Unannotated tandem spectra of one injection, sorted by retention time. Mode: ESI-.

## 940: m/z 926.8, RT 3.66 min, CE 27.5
919.2	4%
918.1	92%
917.4	100%
909.5	9%
908.6	15%
907.2	3%
903.3	5%
895.8	4%
881.3	3%
854.0	9%
849.5	4%
844.9	6%
834.4	3%
833.8	5%
814.3	5%
813.6	7%
799.1	3%
798.1	7%

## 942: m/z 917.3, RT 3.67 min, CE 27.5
908.3	11%
907.2	100%
906.6	91%
898.6	2%
897.8	6%

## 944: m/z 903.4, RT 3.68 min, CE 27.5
886.5	30%
885.4	100%
884.4	16%
868.3	16%
789.6	23%
755.5	15%
754.4	44%
733.4	17%
732.4	24%
641.4	13%
619.3	38%
584.4	12%
563.3	15%
562.3	36%
505.3	22%
470.2	14%
454.2	13%
397.0	13%

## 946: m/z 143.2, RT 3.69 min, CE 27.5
143.0	100%
125.1	2%

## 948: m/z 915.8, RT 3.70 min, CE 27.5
907.3	100%
906.6	96%
898.7	8%
897.8	14%
893.3	4%
375.2	2%

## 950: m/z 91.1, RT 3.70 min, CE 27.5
90.9	100%
89.0	4%
71.0	8%
59.0	5%

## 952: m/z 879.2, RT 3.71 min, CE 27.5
870.9	8%
870.0	17%
861.1	5%
841.8	7%
834.3	4%
779.3	14%
713.3	9%
704.8	7%
703.8	9%
656.5	19%
655.7	100%
654.8	20%
647.1	8%
646.2	8%
627.9	8%
627.0	20%
618.9	5%
482.3	17%

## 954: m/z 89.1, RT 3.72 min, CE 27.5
89.0	100%
88.0	6%

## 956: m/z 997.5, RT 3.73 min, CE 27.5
988.4	16%
980.5	11%
979.5	24%
966.5	10%
897.8	14%
831.8	13%
823.4	8%
822.6	12%
774.6	99%
773.9	100%
773.0	12%
765.6	14%
764.9	22%
746.2	33%
745.5	49%
720.5	7%
719.5	25%
709.8	16%

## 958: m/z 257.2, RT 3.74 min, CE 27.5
240.2	13%
239.1	100%
196.1	7%
195.1	49%

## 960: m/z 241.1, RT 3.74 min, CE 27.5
241.2	3%
199.1	17%
198.0	100%
196.8	5%

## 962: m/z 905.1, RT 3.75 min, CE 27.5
896.2	24%
887.9	8%
886.8	20%
883.2	8%
882.4	8%
805.5	13%
795.0	19%
794.3	15%
767.5	11%
711.0	15%
710.1	100%
708.8	15%
700.8	9%
682.5	12%
681.6	66%
645.9	10%
592.4	9%
591.4	9%

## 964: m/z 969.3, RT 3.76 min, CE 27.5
960.3	15%
951.4	10%
938.3	5%
931.6	5%
869.4	10%
840.7	7%
831.8	12%
822.5	8%
775.2	28%
774.1	100%
765.2	9%
745.8	84%
738.6	22%
737.3	6%
736.4	5%
720.4	7%
719.5	10%
710.1	15%

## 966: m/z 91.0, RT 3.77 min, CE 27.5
91.0	100%
88.8	4%
71.0	7%
58.9	6%

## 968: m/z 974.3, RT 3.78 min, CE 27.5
964.6	15%
956.0	7%
896.2	6%
873.8	25%
837.0	8%
836.2	10%
827.8	6%
779.6	19%
778.7	100%
777.8	12%
770.0	6%
769.1	9%
750.9	16%
750.1	86%
743.2	13%
728.3	8%
715.5	8%
714.8	23%

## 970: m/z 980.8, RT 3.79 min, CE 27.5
971.3	11%
880.9	5%
880.0	7%
847.7	5%
843.6	10%
842.8	43%
833.8	8%
786.1	28%
785.2	100%
783.9	11%
757.1	53%
756.5	42%
749.5	15%
742.4	11%
741.4	12%
721.7	15%
720.8	15%
670.3	5%

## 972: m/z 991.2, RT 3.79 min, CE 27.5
969.8	6%
968.4	5%
955.5	12%
947.1	6%
878.4	6%
854.7	22%
854.0	100%
853.4	79%
845.3	14%
844.3	13%
797.2	19%
796.2	59%
795.3	23%
767.7	65%
763.5	8%
760.7	19%
741.2	7%
732.0	8%

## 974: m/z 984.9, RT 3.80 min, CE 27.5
974.1	9%
920.3	9%
884.4	12%
848.0	23%
847.2	21%
845.6	7%
838.7	11%
790.5	42%
789.6	100%
788.6	14%
762.6	10%
761.6	35%
760.9	44%
755.2	6%
754.2	27%
750.4	13%
734.3	7%
725.6	21%

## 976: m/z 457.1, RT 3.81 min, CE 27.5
378.3	16%
377.2	87%
376.3	18%
375.2	59%
346.1	21%
345.1	100%
343.2	23%
314.2	5%
313.2	16%
312.3	2%
311.1	5%

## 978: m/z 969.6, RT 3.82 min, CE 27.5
960.8	11%
960.1	24%
951.1	14%
869.8	19%
869.0	11%
831.7	16%
822.7	16%
774.7	84%
774.0	100%
773.1	20%
765.6	9%
764.8	13%
746.3	81%
745.4	64%
739.2	15%
738.4	10%
719.4	20%
710.2	46%

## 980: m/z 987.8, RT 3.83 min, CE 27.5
978.6	5%
969.8	9%
956.8	6%
923.3	6%
910.6	5%
894.7	7%
887.8	20%
850.3	20%
842.2	5%
841.2	10%
793.2	67%
792.3	85%
783.5	9%
765.1	19%
764.2	100%
757.3	19%
756.3	18%
728.7	32%

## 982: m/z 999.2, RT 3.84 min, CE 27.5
981.3	6%
977.8	9%
898.8	14%
861.9	7%
861.1	56%
852.2	7%
804.6	26%
803.7	100%
802.6	27%
779.5	6%
778.5	12%
776.1	18%
775.3	67%
769.1	10%
768.0	16%
761.5	7%
756.4	7%
739.6	20%

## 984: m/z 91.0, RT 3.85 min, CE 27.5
91.0	100%
89.0	4%
71.0	8%
59.0	5%

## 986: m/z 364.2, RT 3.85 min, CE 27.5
350.2	6%
349.2	26%
346.1	10%
333.0	10%
332.1	67%
320.2	14%
319.3	6%
314.0	14%
305.1	11%
300.1	16%
289.1	19%
288.1	30%
273.2	6%
257.0	7%
256.0	21%
236.1	7%
235.1	100%
127.0	87%

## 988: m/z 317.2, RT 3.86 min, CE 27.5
198.1	100%

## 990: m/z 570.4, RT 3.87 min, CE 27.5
552.3	5%
551.6	4%
539.3	3%
538.2	9%
432.2	4%
409.2	19%
408.2	100%
388.3	6%
377.2	10%
376.2	41%

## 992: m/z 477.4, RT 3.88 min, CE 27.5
460.3	13%
459.3	63%
433.4	3%
416.3	17%
415.4	79%
392.4	18%
391.3	100%
343.3	3%
233.1	3%

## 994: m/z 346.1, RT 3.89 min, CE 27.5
327.1	2%
302.2	4%
301.0	5%
162.0	100%

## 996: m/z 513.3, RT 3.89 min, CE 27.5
495.0	3%
394.2	3%
393.0	9%
352.2	10%
351.1	100%
320.2	5%
319.1	23%
275.1	4%

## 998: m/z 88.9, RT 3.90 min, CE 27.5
88.9	100%

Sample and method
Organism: Rattus norvegicus
Mass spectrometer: Thermo Q Exactive Orbitrap
Material: brain tissue
Method: negative mode, reversed phase C18-PFP
Sample: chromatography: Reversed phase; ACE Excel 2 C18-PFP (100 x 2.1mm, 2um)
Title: Cocaine administration and withdrawal
Repository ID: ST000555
